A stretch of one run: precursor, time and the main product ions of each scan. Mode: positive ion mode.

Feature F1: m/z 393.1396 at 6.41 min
393.138|24
299.095|38
287.095|36
197.048|25
179.037|100
167.036|25
149.026|19
147.046|13
121.030|6
107.051|24

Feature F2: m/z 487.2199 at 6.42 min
469.340|4
375.306|3
349.148|80
347.132|3
287.132|7
255.106|7
243.997|3
227.073|27
217.161|9
215.073|8
213.094|3
162.043|2
135.083|8
133.067|6
107.087|4
107.051|100
105.071|3
95.087|4
93.072|3
81.071|4
79.055|4
67.055|3

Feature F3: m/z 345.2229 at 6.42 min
345.222|100
285.200|74
284.205|26
219.079|12
216.069|5
207.079|4
206.072|8
201.068|4
199.089|10
198.094|6
185.074|9
184.078|14
173.074|4
172.042|5
170.063|5
162.057|7
161.073|8
160.066|5
147.058|22
146.062|28
118.067|4
55.055|3

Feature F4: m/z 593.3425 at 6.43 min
593.342|90
469.261|6
468.254|11
368.332|5
345.178|6
344.178|100
343.170|51
303.173|6
285.163|39
271.148|16
270.139|6
269.132|7
225.142|8
212.134|12
211.126|19
204.772|5
180.105|16
164.073|15
136.078|13
121.090|6
107.051|7
55.055|5

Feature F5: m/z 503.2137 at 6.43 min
485.335|6
453.176|7
379.159|7
365.144|9
347.131|23
303.090|7
285.116|22
241.090|9
227.074|34
213.094|11
197.047|6
179.073|7
165.057|31
155.036|7
153.057|13
147.082|7
133.067|34
119.051|6
107.051|100
105.072|14
91.056|7
79.055|9

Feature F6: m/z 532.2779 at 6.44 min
487.221|3
469.206|5
439.195|3
381.320|4
361.149|4
349.148|100
347.134|4
255.106|4
227.074|30
215.073|6
213.058|5
185.137|3
173.063|3
135.082|9
133.067|11
109.103|3
107.087|5
107.051|72
95.087|3
81.071|4
79.055|3
67.055|3

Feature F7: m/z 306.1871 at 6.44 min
306.187|53
292.849|2
288.175|13
270.165|7
255.142|3
191.110|14
178.065|2
175.078|3
162.070|9
152.085|2
151.078|100
150.070|12
138.070|3
137.098|3
126.106|7
123.082|12
122.074|7
111.082|3
109.103|3
107.051|3
95.087|6
67.055|2

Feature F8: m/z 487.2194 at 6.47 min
469.339|3
469.207|3
381.175|6
349.148|79
287.132|17
275.131|6
255.105|6
237.095|3
227.073|28
225.058|4
215.073|5
213.094|5
213.059|3
173.062|3
135.082|9
133.067|15
119.051|4
113.061|3
107.051|100
105.071|3
91.055|4
79.055|6

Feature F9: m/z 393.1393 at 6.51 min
376.264|100
358.254|1
302.191|9
299.095|9
293.190|5
292.206|4
287.095|6
275.179|4
218.132|3
209.132|6
197.047|4
179.036|20
167.036|4
149.026|3
147.046|2
126.057|2
125.073|2
121.030|1
107.051|3
57.071|20

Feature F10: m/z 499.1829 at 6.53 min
405.139|64
311.096|27
299.094|8
285.080|13
209.048|32
191.037|100
179.037|25
167.036|4
163.043|4
147.046|3
135.046|3
133.104|4
123.046|5
107.087|3
107.051|15
95.050|4
70.077|3
67.055|5
55.019|5

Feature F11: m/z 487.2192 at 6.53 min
469.207|9
393.174|8
381.175|12
349.148|47
287.131|23
275.132|12
261.116|3
255.105|4
227.073|14
213.094|9
173.062|13
147.083|4
145.067|4
135.083|7
133.067|24
119.051|5
113.061|14
107.051|100
105.072|6
99.046|4
91.055|3
79.055|6

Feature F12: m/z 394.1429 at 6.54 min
377.268|73
376.264|100
302.191|10
300.099|43
299.095|33
293.190|6
288.099|26
287.096|24
275.179|6
209.131|7
198.050|10
197.047|21
180.040|37
179.036|83
168.040|5
167.036|18
149.026|13
147.046|12
121.030|6
108.054|5
107.051|18
57.071|39

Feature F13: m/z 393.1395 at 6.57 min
376.265|100
358.254|1
302.191|9
299.096|19
293.190|5
292.207|4
287.095|12
275.179|4
219.116|1
218.132|2
209.132|6
208.147|1
197.047|6
179.036|26
167.036|6
149.026|4
147.046|3
126.057|3
125.073|2
121.030|1
107.051|5
57.071|21

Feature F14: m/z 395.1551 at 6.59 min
378.271|5
377.268|12
301.111|47
300.099|2
289.111|21
283.101|3
207.068|5
195.068|39
183.068|11
180.040|2
179.036|3
177.057|19
165.057|2
153.057|20
149.062|5
147.046|3
141.057|3
121.067|2
107.051|100
91.055|2
79.055|2
57.071|3

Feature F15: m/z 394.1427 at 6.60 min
377.268|75
376.264|100
302.191|11
300.099|41
299.096|32
293.190|5
292.206|5
288.098|22
287.095|21
275.180|6
209.132|9
198.051|5
197.047|16
180.040|26
179.037|72
168.040|5
167.037|13
149.026|10
147.046|5
121.030|5
107.051|14
57.071|33

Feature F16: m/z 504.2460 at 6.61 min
393.174|19
381.175|11
287.132|76
275.132|12
213.095|31
193.089|8
181.089|3
167.075|4
165.057|9
153.056|5
147.082|5
133.067|16
119.088|4
119.051|22
107.051|100
105.072|4
97.066|4
95.087|5
91.056|9
79.055|9
69.071|4
67.055|3

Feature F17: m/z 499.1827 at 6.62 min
405.142|6
405.095|4
393.140|10
393.094|3
311.060|7
299.096|66
299.062|6
287.095|23
267.069|7
213.094|12
209.047|5
197.048|24
191.037|10
179.036|100
167.036|11
149.025|12
147.046|6
123.046|3
121.030|8
107.051|9
95.050|5
65.040|5

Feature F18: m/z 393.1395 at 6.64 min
393.139|3
385.227|2
376.264|6
310.266|2
299.096|66
287.096|45
287.065|3
280.955|2
205.054|2
197.047|23
179.036|100
167.036|24
151.041|2
149.025|14
147.046|13
121.030|8
119.051|3
107.051|26
95.051|3
79.056|2
68.998|2
65.040|3

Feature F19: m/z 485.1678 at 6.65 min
391.123|100
379.123|55
297.080|40
289.075|5
285.080|27
273.080|13
271.064|23
253.053|12
195.032|88
191.037|4
183.032|19
177.021|92
165.021|75
153.021|6
149.026|4
147.047|6
121.067|18
109.030|38
107.051|68
95.051|10
81.035|12
79.055|5

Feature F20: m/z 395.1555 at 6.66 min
301.112|51
289.111|22
207.068|3
195.068|38
183.068|13
177.058|19
165.057|3
153.057|19
149.062|4
147.046|4
142.124|3
141.057|2
124.110|2
121.066|2
107.051|100
91.056|3
81.071|2
79.055|2
52.993|2

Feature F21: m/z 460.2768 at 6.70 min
415.217|7
281.142|4
165.094|1
149.099|1
147.068|1
135.082|21
133.067|2
129.057|2
119.087|100
111.046|2
107.087|14
105.071|2
91.056|4
83.050|1
81.071|1
81.035|1
69.035|5
67.055|1
57.035|1
55.055|1

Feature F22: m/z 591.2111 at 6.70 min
391.122|100
379.123|24
343.171|13
331.791|4
297.080|33
289.689|3
285.079|17
273.080|5
271.063|16
253.054|15
213.094|17
195.032|73
183.032|14
177.021|64
172.821|4
165.021|32
128.088|4
121.067|14
109.030|25
107.051|35
95.051|6
81.035|5

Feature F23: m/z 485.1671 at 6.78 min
391.122|19
379.162|4
379.122|10
347.132|80
313.278|7
297.080|9
285.081|6
271.064|4
253.053|3
241.089|18
227.074|100
225.058|14
195.032|18
183.031|4
177.021|17
165.057|4
165.021|15
133.067|8
121.066|5
109.030|6
107.051|63
79.055|3

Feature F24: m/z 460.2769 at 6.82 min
460.277|1
415.216|7
281.142|4
147.067|2
135.083|22
133.067|2
129.057|2
119.087|100
111.046|2
107.087|13
105.071|1
91.056|3
85.030|2
83.050|2
69.035|5
57.035|2

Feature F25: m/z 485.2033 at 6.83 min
485.203|6
391.121|3
379.160|3
347.132|86
313.278|13
241.089|15
239.073|3
237.095|3
227.074|100
225.058|13
199.078|5
195.031|3
177.021|3
165.057|5
165.021|3
153.057|3
133.067|12
107.051|57
98.986|3
95.087|3
79.055|3
57.071|4

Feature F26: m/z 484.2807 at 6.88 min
484.277|5
466.269|4
359.263|12
346.210|7
341.252|4
334.209|4
205.125|6
191.110|21
189.131|3
177.094|4
175.114|8
161.099|2
151.078|100
135.083|3
126.024|36
123.118|2
123.082|8
95.087|8
81.071|4
69.071|5
67.055|4
55.055|2

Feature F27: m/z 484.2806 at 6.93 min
484.277|4
466.268|5
359.263|12
346.208|6
341.253|4
205.126|5
191.110|21
189.130|3
187.115|3
177.094|4
175.114|6
173.098|2
151.078|100
126.024|33
123.119|3
123.082|10
95.087|8
83.087|2
81.071|5
69.071|4
67.055|3
55.055|3

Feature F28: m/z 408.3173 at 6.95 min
408.316|20
373.279|56
355.268|100
337.257|42
319.247|10
229.162|7
213.167|10
171.119|8
161.135|7
159.119|14
157.104|10
147.119|12
145.103|8
135.119|9
133.103|10
121.103|11
119.087|12
107.087|16
105.071|13
95.087|10
93.071|9
81.071|11

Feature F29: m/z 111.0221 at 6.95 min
100.013|3
97.011|48
93.046|3
88.006|100
87.006|3
83.061|3
79.000|3
73.069|2
70.066|10
57.936|2

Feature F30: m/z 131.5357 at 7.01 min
116.974|4
115.966|11
106.017|2
97.011|27
89.117|5
88.113|2
88.006|70
87.006|1
86.098|100
79.000|3
74.098|1
72.082|4
69.071|6
58.066|1

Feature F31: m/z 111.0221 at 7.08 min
97.011|50
93.046|4
88.006|100
70.066|17
61.996|3
50.951|2

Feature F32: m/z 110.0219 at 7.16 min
97.011|2
96.011|6
87.005|100
78.000|17
72.938|2
70.990|1
55.936|2
55.070|1

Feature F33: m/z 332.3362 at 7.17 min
332.336|92
286.887|2
259.194|6
240.272|22
228.879|3
203.131|4
153.059|1
139.114|2
121.103|3
111.118|2
97.130|1
97.103|1
93.071|2
91.056|100
81.071|2
69.071|2
58.066|37
57.071|1
56.976|1
55.055|2

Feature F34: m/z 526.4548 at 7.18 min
427.364|11
409.352|3
400.056|2
371.296|2
341.309|4
303.238|2
197.084|12
189.130|3
163.114|2
154.064|3
151.077|2
149.098|100
126.024|2
121.103|4
109.103|3
105.071|2
95.087|5
93.071|4
88.041|3
81.071|6
79.055|3
57.071|3

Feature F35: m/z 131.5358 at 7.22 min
116.974|4
115.966|14
111.022|2
97.011|27
89.117|4
88.113|2
88.006|66
87.005|2
86.098|100
79.000|6
72.082|2
69.071|6

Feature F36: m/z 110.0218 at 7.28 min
96.011|10
88.005|2
87.005|100
78.000|25
74.999|2
72.938|3

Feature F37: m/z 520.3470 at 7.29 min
520.346|4
331.014|1
184.076|100
181.953|1
148.007|2
125.097|1
125.002|20
104.108|3
101.937|1
98.986|2
95.087|2
93.072|1
86.098|30
71.074|1
67.055|1
60.082|4

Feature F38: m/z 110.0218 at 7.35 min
96.011|6
90.949|2
88.006|3
87.005|100
82.886|2
78.000|22

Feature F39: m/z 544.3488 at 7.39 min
544.347|30
526.337|6
501.505|2
184.076|95
125.002|30
107.087|2
105.071|2
104.109|100
98.986|3
95.087|3
93.071|2
91.055|3
86.098|51
79.055|2
71.074|8
69.071|2
67.056|2
60.082|18
55.055|1

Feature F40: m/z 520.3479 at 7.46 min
520.347|33
502.338|8
184.076|85
125.002|29
109.103|1
104.109|100
98.986|3
95.087|3
91.056|1
86.098|50
81.071|3
71.074|5
69.071|2
67.055|3
60.082|16
55.055|1

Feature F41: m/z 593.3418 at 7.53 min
593.340|5
468.249|2
467.246|2
305.190|4
304.178|2
303.168|2
302.162|7
301.159|100
300.147|2
299.143|2
273.164|11
259.148|2
242.144|4
241.137|3
227.120|3
214.150|2
181.109|3
180.105|52
167.096|2
138.093|2
120.083|3
108.082|2

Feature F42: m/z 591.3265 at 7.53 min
467.242|9
466.240|14
333.187|2
303.175|31
303.140|2
301.159|100
300.148|4
299.143|15
273.164|14
259.147|2
258.139|2
256.124|2
242.144|3
241.137|4
227.121|4
214.150|3
213.141|2
199.125|1
180.105|60
138.093|3
124.078|12
120.083|4

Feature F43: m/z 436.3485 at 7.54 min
387.876|3
373.280|23
237.188|11
213.815|3
180.044|4
177.093|7
149.098|100
137.062|7
131.086|4
121.103|3
117.072|5
105.071|7
95.087|3
93.071|8
91.056|5
81.071|5
79.056|6
75.027|5
71.890|3
67.055|4

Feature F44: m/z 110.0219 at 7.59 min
96.011|6
87.005|100
78.000|22
72.938|3

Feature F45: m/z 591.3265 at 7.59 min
591.322|1
467.244|10
466.240|17
303.175|34
301.159|100
300.147|4
299.143|22
273.163|14
259.148|3
258.138|2
242.145|3
241.137|3
227.122|2
214.149|4
200.133|2
180.105|60
138.093|4
136.114|2
124.078|11
121.091|2
120.083|5
96.082|1

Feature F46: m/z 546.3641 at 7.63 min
546.363|34
528.351|7
347.703|3
184.076|93
145.093|2
125.002|27
104.109|100
98.986|3
95.087|3
86.098|51
81.071|4
71.074|7
68.024|2
67.055|4
60.082|16

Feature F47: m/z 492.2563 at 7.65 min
492.257|100
449.211|51
440.042|8
251.050|9
216.231|8
200.842|6
192.874|8
182.111|6
172.834|6
166.915|6
165.093|11
162.187|7
122.853|7
95.087|7
65.051|5

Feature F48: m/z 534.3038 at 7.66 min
534.303|22
515.149|1
475.229|22
104.109|100
86.098|22
80.033|1
71.074|3
60.082|3

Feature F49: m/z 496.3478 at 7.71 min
496.347|37
478.336|9
313.279|2
299.263|1
184.076|85
125.002|24
104.109|100
98.986|2
95.087|1
86.098|47
85.102|1
81.071|1
71.087|2
71.074|4
69.071|1
60.082|15
57.071|4

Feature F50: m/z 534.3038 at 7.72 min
534.303|19
475.229|26
444.443|2
317.892|1
172.828|1
122.107|2
104.109|100
95.087|2
86.098|22
71.074|4
69.988|1
67.056|1
60.082|4
51.944|1

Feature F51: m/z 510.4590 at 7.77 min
411.368|25
355.307|2
329.289|1
205.125|1
191.109|4
189.131|2
151.078|18
149.098|100
135.082|1
126.024|6
123.083|1
121.103|3
111.119|1
109.103|2
97.103|1
95.087|6
83.087|2
81.071|6
79.055|1
69.071|4
67.055|2
55.055|1

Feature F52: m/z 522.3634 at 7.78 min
522.363|36
504.352|7
441.342|4
337.277|7
184.076|100
165.093|2
149.098|3
125.002|29
106.051|3
104.109|99
98.986|4
97.102|2
95.087|4
88.041|6
86.098|54
83.087|3
81.071|4
71.074|6
69.071|3
67.055|3
60.082|14
55.055|3

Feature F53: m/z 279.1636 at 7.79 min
219.060|12
205.090|2
204.047|1
201.049|8
173.054|1
149.026|100
121.041|2
121.030|4
65.040|1
57.071|5

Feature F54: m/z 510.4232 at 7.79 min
429.337|5
411.368|28
355.306|2
329.289|2
205.126|3
191.109|6
189.130|2
177.094|3
163.114|2
151.078|15
149.098|100
137.135|2
126.024|4
123.119|2
121.103|3
109.103|2
95.087|5
93.071|2
83.087|2
81.071|6
69.071|3
55.055|2

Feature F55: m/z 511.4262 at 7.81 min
430.344|3
429.339|1
412.372|17
411.369|14
205.126|2
192.114|2
191.110|5
189.130|2
177.094|2
163.114|2
152.081|2
151.078|8
150.102|20
149.098|100
123.119|1
121.103|2
109.103|1
95.087|5
93.071|2
83.087|1
81.071|5
69.071|4

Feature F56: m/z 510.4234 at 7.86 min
429.384|2
429.342|3
411.369|20
205.126|3
191.109|6
189.130|4
184.076|8
177.093|3
163.114|2
151.078|10
149.098|100
125.002|2
121.103|3
109.103|2
105.071|1
95.087|5
93.071|2
86.098|3
83.087|1
81.071|5
69.071|4
67.055|1

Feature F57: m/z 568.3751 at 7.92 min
568.371|4
461.939|2
416.290|8
334.208|3
291.273|3
189.130|2
165.094|100
149.099|3
137.098|12
126.024|13
119.087|3
109.103|7
107.087|2
97.102|2
95.087|5
93.071|2
83.087|2
81.071|4
79.056|2
69.071|5
67.055|5
55.055|3

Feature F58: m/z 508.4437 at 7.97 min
427.682|2
427.364|22
321.831|2
205.124|2
189.130|3
184.076|11
165.094|4
149.098|100
139.040|2
125.002|15
123.119|2
109.102|2
107.087|2
104.109|79
95.087|3
91.056|2
86.098|28
83.087|3
81.071|4
71.074|4
69.071|4
60.082|8

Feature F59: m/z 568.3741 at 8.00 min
568.370|5
416.290|12
394.061|2
365.193|2
314.315|2
291.274|3
165.094|100
158.094|2
149.098|3
137.098|9
135.118|2
126.024|13
119.088|3
109.103|6
95.087|5
89.061|3
81.071|4
69.071|4
67.055|2
57.071|3

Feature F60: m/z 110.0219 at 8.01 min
96.011|7
90.949|2
87.005|100
78.000|24
72.938|4

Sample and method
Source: Mus musculus
Mass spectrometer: Q Exactive
Data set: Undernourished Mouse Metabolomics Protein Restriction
